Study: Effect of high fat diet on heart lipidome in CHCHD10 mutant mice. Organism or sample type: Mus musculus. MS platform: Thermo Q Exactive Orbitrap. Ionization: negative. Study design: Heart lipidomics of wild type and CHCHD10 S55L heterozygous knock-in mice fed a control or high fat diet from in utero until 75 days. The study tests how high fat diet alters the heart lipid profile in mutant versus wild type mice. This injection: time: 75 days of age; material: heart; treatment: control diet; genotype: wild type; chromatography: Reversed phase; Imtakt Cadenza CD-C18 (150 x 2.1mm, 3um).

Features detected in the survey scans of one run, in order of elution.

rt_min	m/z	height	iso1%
16.49	835.150	2.0e5	-
16.51	781.630	4.7e5	-
16.53	1564.198	5.5e5	105
16.53	1566.073	4.8e5	85
16.53	759.518	2.5e5	-
16.53	207.635	2.4e5	-
16.53	878.532	2.3e5	-
16.55	1558.105	5.2e5	105
16.55	671.465	4.1e5	57
16.55	206.768	1.9e5	-
16.57	206.643	6.0e5	-
16.57	206.894	2.7e5	-
16.57	827.174	2.4e5	-
16.59	956.519	2.9e5	-
16.59	825.930	2.5e5	-
16.59	233.154	1.0e5	-
16.61	819.534	5.2e5	-
16.62	213.826	2.4e5	-
16.64	215.009	3.3e5	-
16.66	864.576	4.5e5	86
16.68	221.641	4.9e5	-
16.68	793.558	3.9e5	-
16.70	886.254	4.5e5	-
16.70	792.555	4.3e5	-
16.70	869.566	4.1e5	-
16.70	749.514	4.0e5	-
16.70	1193.752	3.6e5	-
16.70	221.515	2.6e5	-
16.72	697.480	1.8e5	-
16.74	892.465	3.3e5	-
16.74	761.968	2.4e5	-
16.76	205.148	2.8e5	-
16.76	825.506	2.5e5	-
16.78	763.066	3.2e5	-
16.85	758.514	5.4e5	54
16.85	1465.969	4.6e5	-
16.85	918.483	3.4e5	-
16.85	908.565	3.1e5	-
16.85	851.520	2.9e5	-
16.85	740.548	2.1e5	-
16.85	200.951	6.3e4	-
16.87	787.945	2.6e5	36
16.87	872.484	2.0e5	-
16.87	200.955	6.1e4	-
16.91	585.329	5.1e5	-
16.93	659.514	2.1e5	-
16.95	902.553	5.9e5	74
16.95	200.643	3.7e5	-
16.95	803.150	1.8e5	-
16.95	208.644	6.0e4	-
16.97	1573.102	5.8e5	63
16.97	772.529	2.9e5	-
16.97	1511.031	2.2e5	106
16.97	1529.080	1.7e5	-
16.97	200.894	1.3e5	-
16.99	747.463	3.8e5	-
17.01	769.559	3.3e5	-
17.03	820.549	5.3e5	-
17.03	748.057	1.5e5	-
17.05	1559.052	5.9e5	53
17.05	1594.107	5.4e5	81
17.05	1265.981	4.4e5	-
17.05	929.536	3.3e5	55
17.05	748.465	2.0e5	-
17.05	928.569	1.5e5	-
17.05	888.447	1.4e5	-
17.05	955.453	8.4e4	-
17.05	202.635	5.3e4	-
17.06	725.513	3.3e5	38
17.06	877.477	1.7e5	-
17.06	236.105	1.6e5	-
17.06	207.397	5.7e4	-
17.08	847.442	1.6e5	-
17.08	740.546	1.1e5	-
17.10	890.592	3.0e5	73
17.10	207.147	1.2e5	-
17.12	958.532	1.4e5	-
17.12	912.537	1.2e5	-
17.12	1585.060	8.9e4	-
17.14	768.555	3.3e5	-
17.14	822.566	1.9e5	-
17.14	873.552	1.9e5	50
17.14	771.516	7.4e4	-
17.16	1219.768	1.0e5	-
17.16	753.542	8.2e4	-
17.18	231.931	2.5e5	-
17.18	817.572	2.4e5	-
17.18	894.546	1.9e5	-
17.18	689.557	1.8e5	45
17.18	1366.976	1.6e5	-
17.18	851.521	8.9e4	-
17.20	840.576	5.1e5	65
17.20	953.537	2.9e5	42
17.20	1487.032	2.0e5	86
17.20	723.518	2.0e5	-
17.20	766.572	1.7e5	-
17.20	859.528	9.6e4	-
17.20	741.549	6.0e4	-
17.22	823.486	2.1e5	-
17.22	772.529	1.7e5	-
17.22	895.577	1.3e5	-
17.22	1550.032	1.1e5	131
17.22	346.056	8.7e4	-
17.22	235.926	7.1e4	-
17.22	759.519	6.9e4	-
17.22	242.176	4.1e4	-
17.24	747.564	3.4e5	-
17.24	1496.068	2.3e5	87
17.24	868.466	2.0e5	52
17.24	874.484	1.7e5	-
17.24	1502.019	1.6e5	87
17.24	818.572	1.2e5	-
17.24	823.549	1.1e5	-
17.24	690.005	1.1e5	-
17.24	974.511	8.5e4	-
17.24	947.583	7.5e4	-
17.26	1530.087	5.4e5	-
17.26	899.565	3.1e5	49
17.26	1528.038	3.1e5	98
17.26	967.017	1.8e5	-
17.26	1581.106	1.5e5	-
17.26	1443.088	1.3e5	-
17.26	312.172	4.6e4	-
17.28	1478.022	6.0e5	104
17.28	708.498	4.0e5	49
17.28	801.504	2.7e5	-
17.28	816.545	2.6e5	-
17.28	822.471	1.5e5	-
17.28	696.497	1.3e5	-
17.28	808.551	1.1e5	-
17.28	695.994	9.0e4	-
17.29	1526.034	2.2e5	74
17.29	982.534	1.4e5	-
17.31	1556.105	5.7e5	88
17.31	852.661	3.6e5	-
17.31	904.608	3.4e5	69
17.31	734.537	1.9e5	-
17.31	1596.102	1.6e5	78
17.31	1514.051	1.3e5	-
17.33	744.564	6.0e5	44
17.33	966.514	2.2e5	-
17.33	936.537	1.2e5	-
17.35	1582.113	2.7e5	47
17.35	1598.113	2.2e5	-
17.35	213.147	1.3e5	-
17.35	763.980	1.2e5	-
17.35	233.154	1.2e5	-
17.35	930.582	1.1e5	-
17.35	201.690	1.0e5	-
17.35	786.491	6.6e4	-
17.35	213.398	5.5e4	-
17.37	776.523	5.5e5	71
17.37	827.520	4.1e5	-
17.37	561.523	3.7e5	50
17.37	1522.084	3.6e5	91
17.37	1552.042	2.4e5	122
17.37	848.486	2.3e5	-
17.37	1466.971	1.8e5	-
17.37	737.584	1.7e5	-
17.37	1539.063	1.7e5	108
17.37	578.513	1.7e5	-
17.37	763.963	1.4e5	-
17.37	951.608	1.4e5	-
17.37	800.549	1.3e5	-
17.39	958.517	5.3e5	93
17.39	894.482	2.9e5	44
17.39	1165.988	2.2e5	-
17.39	849.498	2.0e5	50
17.39	787.569	1.0e5	-
17.41	1517.130	5.2e5	92
17.41	725.512	2.1e5	46
17.41	900.498	1.7e5	55
17.41	862.504	1.7e5	-
17.41	1599.115	1.4e5	-
17.41	912.455	1.3e5	-
17.41	765.087	1.1e5	-
17.41	217.733	4.6e4	-
17.43	1550.108	3.1e5	-
17.43	793.609	1.4e5	-
17.43	765.071	1.2e5	-
17.43	249.978	1.1e5	-
17.43	884.566	1.0e5	-
17.43	1266.985	1.0e5	-
17.45	953.505	2.7e5	121
17.45	946.580	2.5e5	56
17.45	814.595	2.0e5	40
17.45	807.520	1.9e5	-
17.45	554.479	1.8e5	54
17.45	734.511	1.5e5	-
17.45	794.568	1.3e5	-
17.45	777.553	1.2e5	-
17.45	951.458	1.2e5	-
17.47	955.553	6.0e5	44
17.47	865.591	3.8e5	-
17.47	760.551	2.6e5	43
17.47	845.567	2.4e5	80
17.47	1594.139	2.1e5	60
17.47	750.545	2.0e5	-
17.47	751.549	2.0e5	-
17.47	1576.128	2.0e5	-
